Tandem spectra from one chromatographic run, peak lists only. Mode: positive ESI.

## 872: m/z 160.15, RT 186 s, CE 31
mz,intensity
114.13,999

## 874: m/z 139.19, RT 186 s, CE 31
mz,intensity
81.08,32
83.10,127
95.20,28
107.00,86
110.30,72
111.18,527
112.15,49
121.08,999
122.11,30
139.11,624

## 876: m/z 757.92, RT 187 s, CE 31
mz,intensity
278.18,52
315.31,46
377.18,69
450.36,52
460.24,52
461.17,42
478.17,99
479.31,67
488.60,55
532.18,36
542.31,79
558.44,36
559.25,187
560.26,113
563.93,359
564.88,38
577.19,146
578.27,47
600.72,73
601.41,55
607.04,49
630.28,98
631.40,60
648.33,65
655.41,41
656.15,51
674.66,178
675.30,52
703.22,139
704.19,49
706.97,49
707.78,999
712.87,420
742.05,43
743.89,101
744.88,124

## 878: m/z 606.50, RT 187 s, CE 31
mz,intensity
201.21,55
423.36,73
430.13,45
446.74,30
451.03,38
478.13,81
479.31,27
488.32,46
492.02,77
506.15,41
530.33,33
532.45,73
534.86,208
555.21,30
557.98,56
559.18,112
560.21,45
562.77,169
564.02,999
567.07,90
567.76,35
570.36,47
576.60,30
577.25,200
578.18,50
582.58,43
583.27,42
587.35,45
588.30,26
589.19,36
590.38,40
591.50,221
592.18,53
593.97,30
594.86,358
595.89,278

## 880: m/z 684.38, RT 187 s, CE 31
mz,intensity
483.86,244
511.45,97
515.85,27
552.45,80
553.17,25
567.03,44
569.25,27
589.23,28
591.24,28
595.51,116
596.63,33
605.69,59
606.41,63
607.35,89
608.35,55
619.01,24
623.12,56
625.38,59
626.29,29
627.51,35
629.74,67
630.95,41
634.38,25
643.50,26
644.47,838
645.09,999
651.96,89
656.45,125
657.19,32
661.95,38
665.42,47
669.31,63
669.92,260
670.75,33
673.89,132
674.61,80

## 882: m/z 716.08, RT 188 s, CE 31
mz,intensity
377.24,60
506.93,104
512.06,144
520.93,440
521.88,52
536.00,45
547.60,116
556.54,169
559.32,190
561.63,250
562.35,47
570.49,599
588.23,91
592.22,92
596.16,171
597.16,309
601.81,269
602.63,69
605.97,460
606.91,100
610.18,328
630.48,154
634.74,128
635.38,121
650.97,358
663.52,361
664.39,147
670.10,999
671.39,59
675.86,185
696.24,84
697.28,44
701.66,140
702.27,339
703.18,54
704.48,125

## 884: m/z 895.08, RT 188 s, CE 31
mz,intensity
556.37,42
559.26,43
570.51,71
592.63,51
596.12,65
663.77,56
707.90,44
716.26,47
719.50,41
725.16,53
728.07,63
745.26,87
746.18,41
750.82,50
763.49,71
764.49,41
784.58,56
789.72,56
806.78,66
807.75,60
813.06,115
813.68,104
823.36,43
829.09,82
829.81,78
838.27,999
839.08,187
839.90,100
845.80,123
846.70,53
875.27,42
877.54,96
878.58,139
881.75,86
882.61,42
884.53,52

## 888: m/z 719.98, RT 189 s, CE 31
mz,intensity
278.18,111
315.18,101
377.27,118
450.22,93
460.06,86
478.20,304
513.47,533
514.17,183
542.25,79
550.43,223
551.23,93
556.28,106
559.17,426
560.16,153
577.32,303
578.25,108
605.64,125
613.04,134
624.41,293
630.23,191
631.21,91
648.28,171
649.07,95
656.47,139
661.34,97
662.40,447
663.88,91
665.83,187
669.95,999
690.96,100
694.69,78
699.01,131
699.79,211
705.02,124
705.70,363
707.02,151

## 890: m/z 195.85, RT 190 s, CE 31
mz,intensity
151.04,22
163.92,999
177.07,47
178.10,47

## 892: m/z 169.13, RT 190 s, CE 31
mz,intensity
137.01,32
141.10,46
150.11,602
151.05,999

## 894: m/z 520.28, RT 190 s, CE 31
mz,intensity
503.18,999

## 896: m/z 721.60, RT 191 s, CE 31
mz,intensity
319.14,70
377.22,85
506.89,103
512.07,191
520.98,549
547.67,96
556.55,207
561.26,78
561.95,258
563.28,67
568.52,193
570.08,171
570.75,768
597.16,239
597.95,60
599.13,63
605.22,86
605.98,483
606.92,58
611.12,121
611.81,69
612.90,155
617.17,352
637.67,108
641.80,246
660.32,353
661.07,66
663.51,299
664.43,88
670.13,55
678.00,85
679.47,999
682.62,106
705.90,184
706.85,79
711.56,502

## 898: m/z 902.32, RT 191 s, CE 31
mz,intensity
512.25,45
521.04,91
568.64,38
570.56,41
605.57,140
663.73,41
705.66,46
717.35,80
717.98,40
719.10,38
727.68,36
739.19,51
754.53,69
760.30,41
763.41,74
784.86,48
792.56,43
798.61,68
804.25,42
813.71,75
816.46,62
822.39,134
830.13,87
843.20,165
844.25,55
852.29,999
853.31,319
855.23,46
863.40,60
867.59,75
873.59,61
877.50,81
878.56,147
886.83,62
888.05,63
889.05,102

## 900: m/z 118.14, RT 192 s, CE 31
mz,intensity
72.06,999

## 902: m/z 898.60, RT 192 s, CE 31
mz,intensity
520.91,78
563.27,60
570.56,116
600.81,57
663.22,72
664.15,79
674.80,102
728.11,83
731.98,80
744.35,58
749.78,100
755.34,76
763.47,102
764.61,61
776.42,76
787.54,62
788.55,81
793.92,116
804.56,64
811.83,150
813.48,75
817.76,159
836.01,100
836.73,75
845.01,749
845.70,999
846.61,171
851.08,66
859.48,90
860.60,98
864.37,112
869.87,63
877.49,153
878.78,167
879.75,63
885.33,86

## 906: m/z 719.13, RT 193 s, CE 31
mz,intensity
377.36,100
507.01,101
511.93,148
521.11,700
548.07,131
556.43,173
561.58,335
562.42,110
563.94,329
564.60,94
570.54,949
571.55,102
596.88,208
597.55,112
600.82,181
605.79,251
606.49,266
607.34,134
609.22,122
613.62,318
634.17,98
638.32,175
638.92,106
655.57,335
656.25,164
663.59,309
664.38,92
674.73,999
675.60,111
678.78,112
701.15,110
703.41,145
706.18,95
706.81,236
707.43,414
708.49,212

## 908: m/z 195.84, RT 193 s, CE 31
mz,intensity
151.07,23
163.92,999
167.14,22
177.08,61
178.06,52

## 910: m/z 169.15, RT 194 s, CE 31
mz,intensity
123.08,29
136.97,54
141.23,63
150.15,685
151.10,999

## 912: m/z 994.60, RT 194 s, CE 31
mz,intensity
385.03,33
822.41,35
823.11,26
846.04,27
860.68,64
865.89,21
866.56,999
883.86,55
890.21,106
921.98,54
927.95,433
950.38,70
951.09,25

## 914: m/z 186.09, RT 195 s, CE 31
mz,intensity
83.19,28
97.15,24
99.16,25
104.16,22
110.08,785
111.17,81
112.24,24
121.20,24
123.18,107
125.25,40
126.11,95
127.16,26
129.20,24
130.18,20
138.03,35
139.08,132
140.10,363
141.18,76
143.04,72
149.08,88
150.36,34
151.20,76
153.09,76
154.09,65
155.07,49
157.02,182
158.13,60
159.10,46
167.06,999
168.24,411
169.06,626
170.07,90

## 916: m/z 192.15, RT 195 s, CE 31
mz,intensity
119.05,40
122.03,33
123.10,548
124.09,40
131.24,25
132.22,41
133.16,86
137.07,490
138.12,41
145.21,59
146.01,126
147.03,136
148.09,37
148.99,75
150.05,999
151.12,123
157.09,24
159.26,34
160.08,115
161.07,28
162.05,22
163.12,138
164.09,90
165.11,109
173.12,115
174.06,183
175.03,85
192.07,487

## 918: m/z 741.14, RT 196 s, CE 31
mz,intensity
435.15,199
515.34,342
516.26,76
520.30,92
531.12,110
548.25,276
549.35,81
562.47,91
610.02,95
615.17,65
618.86,180
619.47,275
623.80,291
624.44,304
632.98,689
633.93,82
651.23,152
659.76,237
660.46,224
661.20,112
664.55,159
668.43,815
669.14,516
673.40,733
674.07,784
677.35,739
678.33,268
682.33,999
683.06,603
687.35,295
688.36,104
691.74,81
717.78,105
718.64,111
723.07,230
732.03,147

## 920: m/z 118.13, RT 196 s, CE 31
mz,intensity
72.07,999

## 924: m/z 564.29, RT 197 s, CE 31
mz,intensity
547.18,999

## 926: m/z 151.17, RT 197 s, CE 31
mz,intensity
107.09,49
123.12,999
124.10,214

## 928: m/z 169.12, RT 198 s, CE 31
mz,intensity
123.15,30
137.00,55
140.43,37
141.15,193
150.14,792
151.09,999

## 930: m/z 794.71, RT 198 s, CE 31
mz,intensity
330.17,168
558.16,234
563.65,787
564.33,955
590.28,170
597.29,181
600.90,553
605.71,199
606.52,207
607.15,537
608.11,436
625.25,451
674.53,512
675.23,321
679.18,183
689.29,232
706.51,625
707.38,570
712.68,772
724.21,604
728.04,288
732.10,309
732.73,999
735.12,205
736.45,225
744.29,175
745.13,184
749.45,199
750.13,385
755.71,436
756.32,329
760.38,239
776.79,260
777.69,273
778.56,238
781.67,336

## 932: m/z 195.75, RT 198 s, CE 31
mz,intensity
149.03,24
151.03,40
154.14,21
163.93,999
167.08,29
177.07,75
178.07,66

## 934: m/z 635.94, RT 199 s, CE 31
mz,intensity
316.14,47
362.60,75
398.35,93
423.30,74
430.29,68
488.46,63
492.03,108
506.30,89
525.99,44
530.65,46
534.89,208
557.81,46
562.83,158
563.90,770
564.63,107
567.04,83
582.60,90
587.19,62
589.24,55
591.63,339
595.13,47
595.91,290
596.97,52
600.66,307
601.30,168
604.78,134
606.47,999
607.31,343
608.37,216
609.41,558
610.88,44
613.01,67
613.74,504
619.45,45
620.10,78
625.22,257

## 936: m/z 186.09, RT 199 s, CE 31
mz,intensity
97.16,49
102.19,26
107.17,22
110.08,993
111.13,118
112.14,27
113.19,21
120.06,22
121.17,25
123.17,162
125.10,57
126.15,110
129.20,25
130.15,31
131.14,22
138.15,86
139.11,268
140.22,300
141.11,64
141.99,27
143.04,55
149.09,94
150.20,46
151.11,125
153.10,113
154.03,78
155.05,34
156.53,22
157.14,174
158.17,74
159.10,44
167.06,999
168.08,329
169.01,776
169.99,103

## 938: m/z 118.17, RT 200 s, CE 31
mz,intensity
72.10,999

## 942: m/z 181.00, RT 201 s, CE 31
mz,intensity
105.15,35
121.10,31
123.10,21
132.22,33
133.14,588
134.14,999
135.08,263
136.16,21
137.07,26
138.08,30
139.20,22
148.15,47
148.99,464
152.08,67
153.15,46
160.80,25
162.02,93
163.07,238
164.17,38

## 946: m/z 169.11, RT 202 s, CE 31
mz,intensity
123.13,26
136.95,67
141.13,63
150.15,804
151.10,999

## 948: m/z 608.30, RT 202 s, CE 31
mz,intensity
309.12,21
397.39,25
547.19,23
591.16,999

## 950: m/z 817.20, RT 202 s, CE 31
mz,intensity
270.22,158
274.14,79
301.21,99
302.08,118
319.14,739
320.21,89
330.16,144
369.16,89
387.16,742
388.21,91
429.23,92
430.20,87
447.08,366
448.22,77
583.28,999
584.33,296
594.04,204
604.36,162
624.09,90
648.99,250
649.59,86
655.34,84
658.01,311
672.41,147
696.40,243
697.47,121
731.48,192
749.73,211
758.37,833
759.08,798
760.15,258
783.27,89
799.45,544
800.37,273
802.46,79
808.17,88

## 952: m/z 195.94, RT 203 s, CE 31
mz,intensity
151.10,22
163.94,999
177.10,27
178.08,59
179.10,23

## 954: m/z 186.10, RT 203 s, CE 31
mz,intensity
98.23,29
99.19,20
110.09,644
111.15,63
121.15,23
123.19,80
125.09,32
126.10,68
127.11,35
138.14,36
139.15,107
140.18,52
141.07,47
143.07,39
144.08,49
149.13,53
151.15,37
153.05,58
153.95,39
155.09,22
157.10,157
158.11,46
159.06,29
167.04,999
168.22,301
169.06,305
169.96,60

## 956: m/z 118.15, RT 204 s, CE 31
mz,intensity
72.08,999

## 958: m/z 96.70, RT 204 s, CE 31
mz,intensity
55.08,422
57.13,46
67.23,71
68.18,66
69.06,763
79.15,999

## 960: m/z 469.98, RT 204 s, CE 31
mz,intensity
263.22,101
340.71,84
381.62,109
382.80,93
387.28,202
389.52,145
393.15,132
396.12,999
397.08,203
399.48,89
400.09,125
406.53,142
407.24,168
408.75,444
409.76,97
411.79,184
413.49,111
423.19,598
424.10,173
425.36,395
426.69,281
435.36,100
437.09,243
438.09,86
439.81,153
442.36,245
445.58,100
448.44,115
450.73,436
451.46,460
452.08,525
452.91,280
460.20,108
460.98,272
462.11,303
463.05,485

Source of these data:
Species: Rattus norvegicus
Instrument: Thermo Q Exactive Orbitrap
Study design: Study of cerebral metabolite pools in rat brain after acute cocaine injection and after withdrawal following repeated cocaine, compared with controls.
This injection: method: positive mode, reversed phase C18-PFP; material: brain tissue; chromatography: Reversed phase; ACE Excel 2 C18-PFP (100 x 2.1mm, 2um)
Dataset: Cocaine administration and withdrawal
